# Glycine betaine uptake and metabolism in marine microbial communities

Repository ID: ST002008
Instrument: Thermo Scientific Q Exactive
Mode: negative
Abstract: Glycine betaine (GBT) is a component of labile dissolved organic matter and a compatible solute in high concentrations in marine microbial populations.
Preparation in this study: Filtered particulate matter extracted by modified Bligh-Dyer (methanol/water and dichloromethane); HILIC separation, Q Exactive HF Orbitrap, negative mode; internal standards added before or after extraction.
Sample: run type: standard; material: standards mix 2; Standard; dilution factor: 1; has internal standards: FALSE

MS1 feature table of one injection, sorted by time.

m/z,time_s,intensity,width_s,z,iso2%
198.078,1053,2.1e5,13,-,-
113.034,1053,1.3e5,6,-,-
134.981,1053,9.9e4,5,-,-
120.019,1053,7.1e4,18,-,-
162.066,1054,2.5e5,10,-,-
93.008,1054,1.8e5,31,-,-
190.073,1054,1.3e5,8,-,-
122.035,1055,5.3e5,10,-,-
148.051,1055,5.3e5,13,-,-
147.067,1055,3.0e5,18,-,-
186.078,1055,3.0e5,14,-,-
138.066,1055,2.4e5,8,-,-
187.062,1055,2.0e5,7,-,-
216.089,1055,1.9e5,8,-,-
202.073,1055,1.8e5,9,-,-
146.071,1055,1.7e5,11,-,-
210.078,1055,1.6e5,8,-,-
119.024,1055,1.5e5,10,-,-
116.024,1055,1.3e5,22,-,-
146.035,1055,1.3e5,10,-,-
72.992,1055,1.0e5,5,-,-
138.030,1055,8.9e4,10,-,-
100.039,1055,8.9e4,25,-,-
60.869,1056,5.4e5,8,-,-
184.062,1057,1.2e5,15,-,-
89.023,1057,1.2e5,9,-,-
172.062,1058,1.6e5,29,-,-
144.056,1058,1.4e5,12,-,-
135.055,1058,1.2e5,10,-,-
191.093,1058,1.1e5,6,-,-
256.947,1060,1.2e5,15,-,-
123.901,1060,1.1e5,27,-,-
190.974,1063,1.0e5,6,-,-
88.003,1064,1.6e5,42,-,-
198.956,1064,1.1e5,9,-,-
141.000,1064,8.4e4,9,-,-
117.018,1065,4.7e5,81,-,-
80.011,1065,1.4e5,40,-,-
134.981,1066,1.3e5,5,-,-
133.984,1066,9.6e4,12,-,-
60.973,1067,1.6e5,15,-,-
187.062,1067,1.3e5,7,-,-
138.019,1067,8.1e4,19,-,-
202.073,1068,1.5e5,17,-,-
272.924,1069,1.1e5,46,-,-
60.981,1071,3.4e5,6,-,-
239.923,1071,9.5e4,6,-,-
66.009,1072,4.1e5,11,-,-
65.997,1072,2.2e5,9,-,-
138.066,1072,2.1e5,13,-,-
216.089,1072,2.0e5,8,-,-
138.030,1072,1.2e5,8,-,-
149.046,1074,2.4e5,16,-,-
248.922,1074,1.5e5,22,-,-
173.046,1074,1.2e5,6,-,-
113.034,1074,9.0e4,9,-,-
61.036,1075,2.2e5,17,-,-
227.868,1075,2.1e5,38,-,-
280.906,1075,1.4e5,70,-,-
111.019,1075,1.3e5,10,-,-
135.944,1075,1.2e5,15,-,-
187.062,1076,1.6e5,15,-,-
198.078,1076,1.5e5,21,-,-
160.051,1076,1.4e5,5,-,-
146.035,1076,1.3e5,10,-,-
210.078,1076,1.1e5,7,-,-
201.078,1076,9.8e4,5,-,-
171.138,1077,1.4e5,30,-,-
134.071,1077,1.1e5,15,-,-
119.024,1077,9.5e4,12,-,-
134.981,1078,1.4e5,45,-,-
256.947,1078,1.1e5,8,-,-
225.089,1079,6.2e4,9,-,-
190.974,1080,1.4e5,17,-,-
161.046,1080,1.3e5,24,-,-
117.018,1082,4.7e5,65,-,-
80.011,1083,1.6e5,63,-,-
188.954,1083,1.6e5,49,-,-
138.019,1085,1.2e5,10,-,-
256.911,1085,1.1e5,14,-,-
61.027,1086,2.8e5,45,-,-
129.091,1086,1.6e5,15,-,-
144.056,1088,1.2e5,8,-,-
60.870,1088,6.3e5,28,-,-
272.924,1089,1.4e5,12,-,-
173.046,1091,9.0e4,12,-,-
322.919,1092,1.0e5,8,-,-
132.983,1093,3.3e5,105,-,-
141.000,1093,1.1e5,9,-,-
165.019,1094,1.3e5,85,-,-
289.897,1095,8.2e4,10,-,-
89.023,1096,1.1e5,14,-,-
61.004,1097,2.8e5,26,-,-
61.036,1099,3.3e5,54,-,-
61.027,1099,3.0e5,30,-,-
173.082,1100,1.4e5,18,-,-
206.952,1100,1.1e5,11,-,-
265.910,1104,1.6e5,14,-,-
88.003,1104,1.4e5,22,-,-
105.935,1105,1.3e5,43,-,-
